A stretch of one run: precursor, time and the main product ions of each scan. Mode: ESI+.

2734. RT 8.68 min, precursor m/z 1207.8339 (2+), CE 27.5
183.881 [13] 192.201 [11] 196.264 [13] 220.844 [12] 224.883 [14] 284.812 [15] 344.758 [17] 549.498 [20] 571.474 [63] 577.567 [20] 645.490 [80] 646.499 [23] 671.504 [100] 672.509 [23] 695.472 [49] 701.569 [23] 754.543 [55] 769.476 [40] 795.496 [51] 828.548 [33] 829.575 [32] 854.566 [35] 985.711 [20] 1236.663 [21] 1238.836 [21]

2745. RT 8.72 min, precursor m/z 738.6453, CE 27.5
86.097 [4] 184.074 [100]

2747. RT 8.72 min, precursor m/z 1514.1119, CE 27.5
125.000 [3] 146.982 [3] 184.074 [100] 185.077 [2] 198.090 [2] 782.579 [2]

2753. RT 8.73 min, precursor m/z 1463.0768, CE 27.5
125.000 [5] 146.982 [12] 184.074 [100] 185.077 [3] 198.090 [4] 546.363 [2] 572.473 [3] 573.478 [3] 696.475 [3] 732.554 [3] 754.531 [2] 755.541 [3]

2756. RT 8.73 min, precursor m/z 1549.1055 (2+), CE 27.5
292.576 [17] 324.937 [17] 331.793 [16] 342.760 [19] 407.165 [21] 571.474 [43] 645.492 [37] 695.467 [49] 754.542 [100] 755.545 [28] 1036.763 [25] 2478.260 [28] 2523.583 [29] 2595.682 [33]

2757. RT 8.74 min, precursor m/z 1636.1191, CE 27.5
127.341 [35] 146.982 [62] 184.074 [100] 217.972 [40] 266.335 [60] 268.562 [47] 295.811 [53] 479.271 [59] 553.027 [67] 671.493 [80] 820.745 [61] 1261.864 [72]

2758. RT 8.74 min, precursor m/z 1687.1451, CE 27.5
125.615 [18] 146.982 [23] 158.082 [24] 177.566 [26] 184.074 [34] 191.719 [30] 218.740 [26] 310.595 [34] 531.834 [34] 671.505 [100] 672.510 [55]

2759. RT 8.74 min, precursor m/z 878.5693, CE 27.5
91.948 [100] 91.954 [91] 128.050 [36] 166.816 [36] 281.928 [35] 444.778 [37]

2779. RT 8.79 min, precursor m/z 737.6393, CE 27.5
86.097 [4] 184.074 [100] 185.077 [4] 186.078 [6]

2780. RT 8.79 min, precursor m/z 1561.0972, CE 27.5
116.959 [4] 133.350 [4] 146.982 [49] 151.065 [6] 177.685 [5] 184.074 [43] 196.891 [6] 198.090 [9] 212.301 [5] 313.278 [11] 341.991 [6] 540.344 [9] 549.491 [13] 571.476 [27] 621.488 [100] 622.492 [15] 645.491 [11] 646.501 [9] 695.475 [15] 745.480 [34] 754.542 [20] 804.563 [25] 805.569 [9]

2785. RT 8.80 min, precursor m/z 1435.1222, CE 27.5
184.074 [100] 217.228 [3] 533.138 [3] 622.496 [5] 649.892 [3] 669.116 [4] 882.601 [4] 914.896 [5]

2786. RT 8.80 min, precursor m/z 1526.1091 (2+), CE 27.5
280.491 [10] 284.093 [10] 345.687 [11] 358.616 [9] 406.050 [11] 415.262 [12] 478.333 [22] 549.490 [17] 571.469 [54] 572.480 [17] 621.488 [100] 622.492 [30] 695.465 [57] 696.467 [18] 732.559 [31] 745.479 [49] 746.484 [19] 754.539 [89] 755.550 [35] 782.577 [35] 804.556 [52] 805.557 [25] 812.025 [13]

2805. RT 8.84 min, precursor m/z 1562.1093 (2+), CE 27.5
228.517 [3] 313.274 [5] 372.591 [4] 449.441 [4] 496.664 [4] 527.858 [4] 550.155 [4] 571.474 [15] 575.505 [7] 597.487 [34] 599.504 [9] 621.487 [100] 622.491 [27] 623.494 [5] 647.513 [6] 695.462 [12] 721.471 [17] 745.480 [59] 746.484 [15] 754.543 [9] 755.549 [7] 780.552 [33] 804.553 [56] 805.561 [21] 1020.403 [5] 1229.752 [5]

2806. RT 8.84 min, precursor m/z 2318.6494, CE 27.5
184.074 [58] 196.731 [4] 198.089 [10] 201.603 [4] 210.688 [4] 213.489 [4] 224.406 [4] 233.624 [4] 243.608 [5] 270.255 [5] 298.027 [5] 469.040 [5] 549.492 [7] 571.468 [24] 599.511 [6] 621.487 [100] 622.491 [22] 695.467 [18] 745.479 [43] 746.490 [12] 754.536 [25] 755.541 [9] 804.556 [42] 805.558 [12]

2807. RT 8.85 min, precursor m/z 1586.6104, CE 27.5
146.982 [20] 184.073 [2] 198.090 [4] 313.274 [5] 489.239 [2] 599.505 [8] 621.488 [100] 622.491 [12] 745.480 [34] 746.484 [4] 804.554 [24] 805.559 [4]

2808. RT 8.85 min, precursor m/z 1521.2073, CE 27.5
125.000 [4] 184.074 [100] 185.077 [6] 288.038 [2] 356.770 [2] 1214.049 [3] 1402.689 [2]

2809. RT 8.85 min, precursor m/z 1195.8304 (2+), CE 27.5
181.950 [2] 207.911 [3] 221.316 [3] 229.847 [3] 313.276 [5] 460.900 [3] 482.895 [4] 505.039 [3] 599.512 [7] 621.487 [100] 622.490 [28] 745.478 [48] 746.486 [11] 796.751 [4] 804.555 [41] 805.561 [13] 1081.878 [4] 1117.276 [4] 1313.357 [4]

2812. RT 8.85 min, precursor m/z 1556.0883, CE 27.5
184.074 [100] 193.472 [3] 196.805 [4] 212.340 [3] 262.144 [3] 285.134 [3] 515.213 [4] 742.680 [5] 1457.509 [5]

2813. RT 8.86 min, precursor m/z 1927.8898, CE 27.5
146.982 [16] 164.710 [11] 167.470 [10] 184.074 [100] 198.091 [13] 273.291 [13] 309.085 [15] 357.281 [15] 543.831 [15] 621.486 [74] 695.467 [21] 745.479 [42] 746.485 [26] 754.546 [26] 804.556 [34] 961.594 [21] 1457.986 [24] 1836.516 [25]

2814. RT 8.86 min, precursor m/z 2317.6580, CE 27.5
177.320 [5] 184.074 [100] 198.090 [10] 203.280 [8] 212.829 [6] 233.670 [7] 252.263 [7] 571.477 [15] 621.485 [54] 745.482 [22] 754.541 [10] 804.553 [22] 1940.911 [11]

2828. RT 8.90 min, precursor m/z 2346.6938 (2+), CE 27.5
496.341 [3] 597.488 [5] 598.497 [3] 621.487 [33] 622.491 [19] 623.497 [7] 647.499 [3] 721.494 [2] 745.482 [23] 746.481 [12] 754.543 [5] 758.576 [4] 780.557 [6] 781.558 [5] 782.572 [100] 782.721 [3] 783.575 [26] 788.092 [2] 796.589 [7] 797.599 [3] 804.556 [38] 805.557 [24] 806.561 [7] 830.564 [4] 831.576 [3] 1081.091 [3] 1090.634 [3] 1564.130 [18] 1565.136 [12] 1588.120 [3] 1628.684 [3] 1741.143 [2] 2319.863 [3] 3932.292 [3]

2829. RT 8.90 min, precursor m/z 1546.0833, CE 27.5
125.000 [4] 184.074 [100] 185.078 [6] 621.489 [5] 622.495 [2] 782.579 [2]

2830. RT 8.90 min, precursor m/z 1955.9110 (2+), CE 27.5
496.344 [3] 621.488 [23] 622.494 [12] 647.506 [3] 721.490 [2] 745.485 [14] 746.488 [7] 758.572 [3] 780.555 [6] 782.572 [100] 783.574 [38] 784.584 [4] 796.593 [7] 804.554 [22] 805.559 [14] 806.562 [5] 830.578 [3] 1095.834 [3] 1564.133 [13] 1565.137 [10] 1566.162 [2] 3039.350 [3]

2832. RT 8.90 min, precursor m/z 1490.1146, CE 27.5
125.000 [2] 184.074 [100] 185.078 [7]

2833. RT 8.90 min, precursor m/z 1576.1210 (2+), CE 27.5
261.314 [3] 293.007 [3] 313.275 [5] 344.301 [3] 478.330 [8] 507.798 [4] 512.604 [3] 526.328 [13] 527.338 [6] 598.722 [3] 599.508 [6] 621.488 [100] 622.491 [41] 647.493 [4] 745.481 [52] 746.484 [24] 747.483 [4] 758.583 [3] 781.567 [3] 782.576 [26] 783.574 [15] 796.575 [5] 804.553 [66] 805.559 [34] 806.565 [7] 1157.323 [3] 1184.847 [4] 1230.751 [4]

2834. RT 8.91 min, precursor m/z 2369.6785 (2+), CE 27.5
489.238 [3] 507.824 [2] 599.505 [9] 600.507 [2] 621.488 [94] 622.491 [38] 623.494 [6] 647.507 [5] 648.507 [3] 745.480 [69] 746.485 [30] 747.489 [4] 771.500 [4] 780.560 [4] 782.576 [4] 796.591 [5] 804.555 [100] 805.556 [46] 806.559 [8] 830.580 [4] 1586.105 [6] 1587.115 [6] 1588.138 [2]

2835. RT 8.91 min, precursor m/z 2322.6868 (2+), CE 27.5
384.217 [6] 507.775 [6] 621.495 [12] 622.492 [13] 732.556 [16] 745.485 [13] 758.576 [16] 782.572 [100] 783.581 [27] 784.582 [9] 796.593 [11] 804.557 [13] 805.556 [9] 806.559 [8] 808.604 [8] 984.412 [8] 1564.146 [11] 1777.916 [10] 4460.590 [10]

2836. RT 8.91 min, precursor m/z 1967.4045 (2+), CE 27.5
507.779 [3] 526.329 [3] 597.492 [5] 599.507 [6] 621.488 [100] 622.491 [39] 623.495 [8] 635.796 [3] 647.508 [7] 648.508 [3] 721.484 [3] 745.479 [62] 746.483 [29] 747.487 [6] 755.533 [3] 767.476 [3] 771.498 [4] 780.559 [6] 782.571 [35] 782.702 [3] 783.573 [13] 796.580 [5] 804.402 [4] 804.554 [100] 805.557 [46] 806.560 [12] 830.570 [4] 838.597 [3] 1562.083 [3] 1564.115 [4] 1565.139 [4] 1586.087 [4] 1587.114 [7] 1588.098 [3] 1653.542 [3] 3820.962 [4]

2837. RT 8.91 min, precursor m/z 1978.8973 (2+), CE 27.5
295.768 [2] 301.916 [2] 313.275 [4] 489.242 [3] 597.482 [4] 599.506 [8] 600.514 [4] 621.487 [100] 622.491 [54] 623.493 [10] 626.842 [2] 647.509 [11] 721.483 [3] 745.481 [66] 746.484 [25] 747.494 [4] 771.496 [5] 780.553 [4] 782.576 [9] 796.591 [3] 804.554 [84] 805.558 [38] 806.568 [10] 808.580 [4] 830.563 [8] 1479.122 [3] 2877.187 [3] 3843.492 [3]

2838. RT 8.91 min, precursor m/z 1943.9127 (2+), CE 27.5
298.954 [4] 324.855 [5] 398.011 [5] 621.490 [14] 622.495 [13] 623.498 [6] 732.557 [10] 745.483 [10] 758.574 [16] 762.916 [6] 782.573 [100] 783.576 [41] 804.552 [20] 805.560 [15] 806.552 [6] 808.595 [6] 1345.952 [6] 1502.869 [6] 1540.131 [10] 1541.097 [7] 1564.126 [12] 1565.142 [11] 2638.876 [7]

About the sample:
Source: Mus musculus
Acquired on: Thermo Q Exactive Orbitrap
Material: blood plasma
Medium: linoleic acid-enriched diet
Treatment: vehicle
This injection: chromatography: Reversed phase; Thermo Acclaim C30 (150 x 2.1mm,3um); sample source: Plasma; diet: LA
Data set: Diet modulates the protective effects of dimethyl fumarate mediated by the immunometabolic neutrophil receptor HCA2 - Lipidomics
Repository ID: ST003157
